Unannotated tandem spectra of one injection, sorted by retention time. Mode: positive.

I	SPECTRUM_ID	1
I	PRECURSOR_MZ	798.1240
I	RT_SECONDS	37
#mass/charge,norm. int.
132.042,0.034
132.082,0.096
148.076,0.026
159.092,0.373
160.051,0.027
160.076,1.000
161.078,0.106
177.102,0.821
178.106,0.093
622.036,0.059

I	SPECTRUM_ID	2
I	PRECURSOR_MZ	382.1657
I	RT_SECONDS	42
#mass/charge,norm. int.
84.960,0.084
138.022,0.035
156.034,0.106
174.045,0.047
184.028,1.000
185.032,0.062
192.053,0.031
202.039,0.950
203.041,0.053
204.042,0.022
220.050,0.250
283.095,0.150
284.097,0.021
301.106,0.044

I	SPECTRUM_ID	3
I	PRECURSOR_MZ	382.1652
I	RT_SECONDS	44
#mass/charge,norm. int.
84.961,0.088
138.020,0.042
156.033,0.115
174.042,0.090
184.028,1.000
185.030,0.079
202.039,0.849
203.042,0.063
204.039,0.016
220.050,0.367
221.054,0.027
283.100,0.105
301.109,0.082

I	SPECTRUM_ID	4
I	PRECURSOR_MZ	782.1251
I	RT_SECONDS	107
#mass/charge,norm. int.
144.081,1.000
145.082,0.056
161.108,0.219
622.028,0.265

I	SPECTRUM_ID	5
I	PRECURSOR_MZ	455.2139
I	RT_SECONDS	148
#mass/charge,norm. int.
70.065,0.040
116.071,0.111
120.044,0.033
161.070,0.033
166.049,0.046
175.119,0.031
195.076,0.797
196.080,0.118
223.072,1.000
224.075,0.111
232.143,0.054
294.147,0.111
295.146,0.046
322.135,0.064

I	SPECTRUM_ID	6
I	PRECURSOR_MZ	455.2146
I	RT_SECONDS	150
#mass/charge,norm. int.
116.071,0.076
140.067,0.058
195.077,0.742
213.088,0.052
223.071,1.000
224.075,0.211
294.144,0.130
322.140,0.136
324.186,0.049

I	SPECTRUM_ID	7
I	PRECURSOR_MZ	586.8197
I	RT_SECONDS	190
#mass/charge,norm. int.
120.081,0.601
121.085,0.080
129.103,0.111
147.112,0.107
169.133,0.103
226.118,0.118
233.164,1.000
234.168,0.191
261.161,0.744
262.161,0.225
323.172,0.078
355.161,0.126
407.208,0.169
558.014,0.089

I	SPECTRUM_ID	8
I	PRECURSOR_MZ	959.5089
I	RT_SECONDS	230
#mass/charge,norm. int.
216.096,0.172
229.119,0.092
234.122,0.096
262.117,0.072
295.144,0.128
313.155,0.132
333.172,0.080
375.199,0.138
412.213,0.086
430.230,1.000
431.230,0.192
432.239,0.061
543.305,0.102
959.505,0.078

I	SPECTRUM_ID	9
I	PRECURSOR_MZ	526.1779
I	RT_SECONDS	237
#mass/charge,norm. int.
351.169,0.039
369.170,0.066
387.181,0.087
405.191,0.116
425.135,0.043
443.143,0.038
467.144,0.047
485.150,0.565
486.152,0.162
503.161,1.000
504.164,0.262
505.165,0.133
507.160,0.069
521.175,0.060

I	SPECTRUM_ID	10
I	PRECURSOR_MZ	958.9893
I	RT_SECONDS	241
#mass/charge,norm. int.
86.097,0.069
183.114,0.069
228.135,0.091
229.121,0.078
246.144,0.114
295.139,0.168
313.150,0.083
331.163,0.065
333.179,0.088
375.203,0.087
430.230,1.000
431.231,0.312
543.313,0.087
758.402,0.065

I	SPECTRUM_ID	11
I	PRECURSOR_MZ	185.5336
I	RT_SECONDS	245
#mass/charge,norm. int.
84.962,0.064
118.040,0.080
124.007,0.042
137.025,0.049
138.005,0.060
147.008,0.191
151.023,0.039
152.062,0.181
153.071,0.130
156.015,0.328
165.021,0.316
174.025,1.000
181.066,0.136
183.031,0.118

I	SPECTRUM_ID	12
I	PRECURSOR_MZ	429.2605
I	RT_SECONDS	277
#mass/charge,norm. int.
427.244,0.290
429.261,1.000

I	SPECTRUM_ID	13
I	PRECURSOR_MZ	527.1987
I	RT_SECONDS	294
#mass/charge,norm. int.
393.211,0.931
394.217,0.287
411.220,1.000
412.227,0.262
429.231,0.636
430.235,0.219
447.240,0.341
448.245,0.136
465.251,0.113
491.180,0.199
509.187,0.441
510.192,0.177
524.335,0.111
527.198,0.885

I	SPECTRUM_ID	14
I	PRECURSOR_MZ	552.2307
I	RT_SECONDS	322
#mass/charge,norm. int.
161.132,0.105
166.085,0.114
395.227,0.594
396.228,0.157
413.238,0.992
414.236,0.311
431.252,0.324
493.194,0.961
494.197,0.271
511.202,1.000
512.206,0.315
513.204,0.160
529.211,0.437
530.214,0.132

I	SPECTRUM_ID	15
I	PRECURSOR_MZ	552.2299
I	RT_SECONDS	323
#mass/charge,norm. int.
395.226,0.742
396.228,0.239
413.236,0.939
414.240,0.293
431.250,0.284
432.254,0.094
493.192,0.839
494.196,0.211
511.204,1.000
512.206,0.387
513.205,0.104
529.215,0.921
530.217,0.274
547.227,0.193

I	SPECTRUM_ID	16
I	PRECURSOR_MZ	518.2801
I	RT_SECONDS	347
#mass/charge,norm. int.
411.222,0.136
412.226,0.046
413.237,0.077
429.232,0.926
430.235,0.274
431.242,0.123
447.242,0.973
448.246,0.235
449.255,0.138
451.234,0.050
465.253,1.000
466.256,0.221
467.261,0.039
483.268,0.045

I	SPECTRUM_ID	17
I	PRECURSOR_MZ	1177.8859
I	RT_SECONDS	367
#mass/charge,norm. int.
339.269,0.060
340.273,0.016
357.280,1.000
358.283,0.262
359.286,0.033
373.275,0.023
375.290,0.174
376.293,0.046
393.301,0.019
767.582,0.024
783.577,0.014
785.593,0.120
786.596,0.062
787.600,0.017

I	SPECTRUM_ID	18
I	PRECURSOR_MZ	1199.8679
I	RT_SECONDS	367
#mass/charge,norm. int.
357.279,0.015
413.267,0.533
414.270,0.166
415.282,1.000
416.286,0.258
417.289,0.040
433.293,0.122
434.297,0.033
608.420,0.013
805.557,0.020
806.559,0.012
807.574,0.154
808.577,0.080
809.583,0.022

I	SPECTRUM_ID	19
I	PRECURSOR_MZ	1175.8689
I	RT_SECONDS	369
#mass/charge,norm. int.
339.267,0.073
355.263,0.182
356.267,0.051
357.279,1.000
358.282,0.249
359.286,0.027
373.274,0.217
374.277,0.084
375.289,0.138
376.296,0.030
765.565,0.030
783.578,0.095
784.582,0.061
785.591,0.038

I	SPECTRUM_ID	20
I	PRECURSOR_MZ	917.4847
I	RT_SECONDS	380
#mass/charge,norm. int.
917.502,1.000

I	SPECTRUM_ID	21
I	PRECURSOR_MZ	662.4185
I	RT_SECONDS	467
#mass/charge,norm. int.
222.109,0.102
311.297,0.056
335.195,0.049
377.203,0.045
462.260,0.138
476.271,0.165
477.281,0.079
534.318,0.086
548.335,0.069
589.356,0.435
590.360,0.149
591.368,0.063
633.420,0.058
662.419,1.000

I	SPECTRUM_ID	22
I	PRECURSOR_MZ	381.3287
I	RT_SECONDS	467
#mass/charge,norm. int.
111.037,0.040
113.015,0.069
127.033,0.071
129.047,0.215
130.048,0.057
145.045,0.146
363.324,0.137
364.323,0.048
365.295,0.040
381.329,1.000

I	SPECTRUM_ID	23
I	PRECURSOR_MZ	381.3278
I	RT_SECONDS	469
#mass/charge,norm. int.
111.038,0.226
113.018,0.053
127.032,0.045
129.047,0.162
145.042,0.138
347.288,0.069
363.319,0.186
365.300,0.080
381.328,1.000

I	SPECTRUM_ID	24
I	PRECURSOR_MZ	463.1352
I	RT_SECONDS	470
#mass/charge,norm. int.
149.045,0.170
207.030,0.288
223.063,0.711
224.062,0.143
225.043,1.000
226.045,0.200
281.052,0.605
282.050,0.195
283.029,0.221
285.009,0.143
299.063,0.890
300.061,0.263
301.055,0.144
355.067,0.199

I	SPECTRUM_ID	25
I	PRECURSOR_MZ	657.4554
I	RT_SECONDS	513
#mass/charge,norm. int.
519.260,0.037
657.456,1.000

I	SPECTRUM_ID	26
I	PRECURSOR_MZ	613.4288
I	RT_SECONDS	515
#mass/charge,norm. int.
255.232,0.061
283.266,0.185
311.295,0.065
610.577,0.062
611.580,0.040
613.428,1.000

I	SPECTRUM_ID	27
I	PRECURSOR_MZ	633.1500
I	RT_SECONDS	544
#mass/charge,norm. int.
223.062,0.046
224.064,0.024
225.059,0.021
285.010,0.021
287.008,0.027
299.061,0.037
300.063,0.021
301.060,0.025
355.070,0.066
356.070,0.039
357.066,0.110
358.069,0.020
373.101,0.026
633.150,1.000

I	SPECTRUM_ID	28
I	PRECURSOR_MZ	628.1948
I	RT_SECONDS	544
#mass/charge,norm. int.
223.064,0.608
224.065,0.117
225.043,0.251
266.998,0.175
281.050,0.180
285.011,0.402
299.061,0.464
300.063,0.121
341.019,0.118
355.070,1.000
356.069,0.416
357.068,0.248
359.029,0.235
371.101,0.245

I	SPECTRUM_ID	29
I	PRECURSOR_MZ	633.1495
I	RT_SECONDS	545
#mass/charge,norm. int.
223.063,0.031
227.037,0.039
266.997,0.036
283.265,0.030
285.019,0.028
287.010,0.043
299.062,0.043
300.064,0.058
311.292,0.033
355.064,0.057
356.077,0.055
357.069,0.114
358.074,0.027
633.151,1.000

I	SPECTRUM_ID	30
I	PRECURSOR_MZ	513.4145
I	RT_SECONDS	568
#mass/charge,norm. int.
80.947,0.044
283.260,0.048
513.412,1.000

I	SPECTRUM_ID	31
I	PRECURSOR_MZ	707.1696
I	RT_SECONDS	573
#mass/charge,norm. int.
149.046,0.025
223.063,0.047
285.011,0.030
299.063,0.030
301.057,0.023
343.017,0.029
355.072,0.074
356.070,0.057
357.069,0.077
358.065,0.026
359.030,0.030
361.026,0.030
431.086,0.026
707.169,1.000

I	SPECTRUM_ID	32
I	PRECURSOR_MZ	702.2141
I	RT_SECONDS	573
#mass/charge,norm. int.
149.045,0.160
223.063,0.505
225.042,0.172
267.000,0.129
281.053,0.193
285.008,0.295
299.063,0.422
341.016,0.248
355.070,1.000
356.070,0.352
357.067,0.179
359.028,0.325
371.102,0.304
429.090,0.207

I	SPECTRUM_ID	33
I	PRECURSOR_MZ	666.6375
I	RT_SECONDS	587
#mass/charge,norm. int.
283.264,0.089
284.268,0.072
284.814,0.137
302.824,0.071
309.278,0.119
311.297,1.000
312.299,0.189
355.077,0.072
499.277,0.082
500.277,0.059
664.615,0.058
666.642,0.230

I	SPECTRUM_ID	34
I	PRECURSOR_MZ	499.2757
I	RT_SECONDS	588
#mass/charge,norm. int.
162.906,0.048
285.808,0.054
497.275,0.056
497.382,0.149
499.275,1.000

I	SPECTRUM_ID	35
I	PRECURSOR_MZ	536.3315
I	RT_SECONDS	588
#mass/charge,norm. int.
253.043,0.612
281.296,0.175
282.280,0.756
283.281,0.135
299.305,0.195
309.105,0.744
310.107,0.119
363.794,0.074
365.169,1.000
366.173,0.213
383.176,0.096
421.229,0.119
422.232,0.086
499.275,0.367

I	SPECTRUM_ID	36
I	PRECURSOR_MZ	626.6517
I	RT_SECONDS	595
#mass/charge,norm. int.
190.906,0.121
283.265,0.043
310.307,0.063
324.288,0.084
333.950,0.057
476.995,0.082
478.991,0.067
541.015,0.136
542.014,0.064
559.023,0.056
622.037,0.062
623.027,1.000
624.033,0.711
625.041,0.115

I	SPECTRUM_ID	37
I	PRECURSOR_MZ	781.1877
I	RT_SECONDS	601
#mass/charge,norm. int.
149.044,0.040
223.064,0.042
285.009,0.057
299.063,0.075
300.061,0.052
301.061,0.037
355.070,0.144
356.071,0.091
357.068,0.114
359.032,0.063
360.029,0.040
361.025,0.041
431.089,0.047
781.188,1.000

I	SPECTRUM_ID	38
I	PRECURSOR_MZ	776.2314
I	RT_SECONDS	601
#mass/charge,norm. int.
223.064,0.243
225.043,0.129
281.050,0.279
285.010,0.201
299.062,0.490
341.017,0.150
355.069,1.000
356.070,0.358
357.070,0.261
359.028,0.359
371.102,0.384
429.089,0.208
430.090,0.123
445.118,0.126

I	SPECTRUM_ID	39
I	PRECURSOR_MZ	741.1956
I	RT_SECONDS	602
#mass/charge,norm. int.
147.066,0.271
149.045,0.518
167.056,0.303
221.084,0.351
239.094,0.475
281.052,0.584
299.062,1.000
300.060,0.367
341.018,0.274
344.977,0.287
355.068,0.258
359.029,0.626
360.030,0.212
415.040,0.367

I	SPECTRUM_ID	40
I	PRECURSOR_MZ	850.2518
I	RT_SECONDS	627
#mass/charge,norm. int.
223.065,0.190
281.051,0.155
285.008,0.132
299.063,0.258
341.016,0.110
355.069,1.000
356.070,0.316
357.068,0.248
359.028,0.286
371.102,0.341
372.101,0.177
429.088,0.219
430.090,0.091
445.120,0.126

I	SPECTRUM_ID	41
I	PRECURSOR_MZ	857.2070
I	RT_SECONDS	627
#mass/charge,norm. int.
190.902,0.052
223.064,0.037
225.048,0.040
286.016,0.034
301.060,0.048
355.069,0.078
356.073,0.044
357.069,0.162
359.065,0.044
371.107,0.036
372.107,0.056
374.101,0.030
855.205,1.000
857.206,0.745

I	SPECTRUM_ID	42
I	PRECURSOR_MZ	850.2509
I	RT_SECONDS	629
#mass/charge,norm. int.
223.064,0.144
281.052,0.103
285.010,0.151
297.083,0.091
299.061,0.267
341.018,0.130
355.070,1.000
356.071,0.357
357.068,0.182
359.029,0.292
371.102,0.348
372.102,0.121
429.089,0.234
430.089,0.101

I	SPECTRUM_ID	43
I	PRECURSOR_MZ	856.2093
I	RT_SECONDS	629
#mass/charge,norm. int.
223.062,0.109
224.067,0.094
268.996,0.112
299.060,0.201
300.067,0.102
301.061,0.106
355.071,0.338
356.071,0.258
357.069,0.370
358.070,0.141
373.101,0.116
430.088,0.088
431.089,0.102
856.210,1.000

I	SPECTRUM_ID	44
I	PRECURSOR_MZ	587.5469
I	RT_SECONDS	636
#mass/charge,norm. int.
558.021,0.253
587.550,1.000

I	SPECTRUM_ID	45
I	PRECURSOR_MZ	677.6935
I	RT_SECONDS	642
#mass/charge,norm. int.
138.128,0.123
166.124,0.251
184.132,0.334
185.131,0.042
242.284,0.194
270.317,0.266
271.320,0.075
380.393,0.040
407.403,0.140
408.389,0.168
435.427,0.109
436.411,0.077
437.434,0.059
677.691,1.000

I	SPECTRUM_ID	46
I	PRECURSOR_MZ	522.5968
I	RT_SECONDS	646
#mass/charge,norm. int.
190.903,0.038
522.600,1.000

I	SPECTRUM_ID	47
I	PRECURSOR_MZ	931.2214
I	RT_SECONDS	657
#mass/charge,norm. int.
299.061,0.134
341.015,0.110
355.072,0.339
356.075,0.223
357.067,0.426
358.069,0.258
360.024,0.108
361.029,0.154
371.105,0.110
372.103,0.096
373.098,0.155
431.089,0.157
929.224,1.000
931.223,0.772

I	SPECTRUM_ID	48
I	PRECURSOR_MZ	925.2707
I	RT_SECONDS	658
#mass/charge,norm. int.
281.051,0.151
285.011,0.151
299.065,0.200
341.019,0.152
355.070,1.000
356.070,0.364
357.068,0.154
359.030,0.294
371.102,0.308
372.103,0.184
429.091,0.323
445.123,0.114
922.013,0.397
923.015,0.134

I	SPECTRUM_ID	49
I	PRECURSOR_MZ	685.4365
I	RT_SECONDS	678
#mass/charge,norm. int.
683.427,0.042
685.436,1.000

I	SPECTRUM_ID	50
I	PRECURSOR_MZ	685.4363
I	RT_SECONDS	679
#mass/charge,norm. int.
685.437,1.000

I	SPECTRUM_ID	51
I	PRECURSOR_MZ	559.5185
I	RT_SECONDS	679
#mass/charge,norm. int.
557.445,0.072
559.517,1.000

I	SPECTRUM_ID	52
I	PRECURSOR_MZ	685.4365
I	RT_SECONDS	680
#mass/charge,norm. int.
683.423,0.005
685.436,1.000

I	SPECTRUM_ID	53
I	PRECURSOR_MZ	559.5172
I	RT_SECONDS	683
#mass/charge,norm. int.
421.232,0.052
559.518,1.000

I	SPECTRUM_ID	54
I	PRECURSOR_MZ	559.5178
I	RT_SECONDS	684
#mass/charge,norm. int.
557.434,0.035
559.520,1.000

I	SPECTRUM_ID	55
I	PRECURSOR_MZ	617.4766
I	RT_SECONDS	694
#mass/charge,norm. int.
115.963,0.018
204.976,0.015
331.953,0.015
393.972,0.024
455.992,0.033
475.996,0.028
477.989,0.021
540.006,0.079
558.014,0.044
559.518,1.000
560.522,0.372
561.524,0.082
615.425,0.015
615.584,0.067

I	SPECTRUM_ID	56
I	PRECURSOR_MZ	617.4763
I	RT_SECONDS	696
#mass/charge,norm. int.
325.138,0.015
331.952,0.015
351.958,0.015
413.981,0.016
475.998,0.036
540.008,0.116
558.019,0.051
559.517,1.000
560.522,0.401
561.524,0.046
614.423,0.017
615.581,0.067
617.472,0.019

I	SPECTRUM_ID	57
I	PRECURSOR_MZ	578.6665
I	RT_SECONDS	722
#mass/charge,norm. int.
90.978,0.225
195.099,0.251
218.920,0.271
575.413,1.000
576.419,0.334

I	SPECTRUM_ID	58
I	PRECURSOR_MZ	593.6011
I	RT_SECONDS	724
#mass/charge,norm. int.
158.964,0.040
196.862,0.040
216.922,0.052
282.276,0.042
309.328,0.271
310.312,1.000
311.315,0.205
312.320,0.042
327.339,0.333
328.346,0.058
338.346,0.049
590.433,0.067
591.385,0.037
593.601,0.119

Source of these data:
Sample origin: Acinonyx jubatus
Instrument: maXis
Material: feces
Health: healthy
Time: day 16 of diet change
Project: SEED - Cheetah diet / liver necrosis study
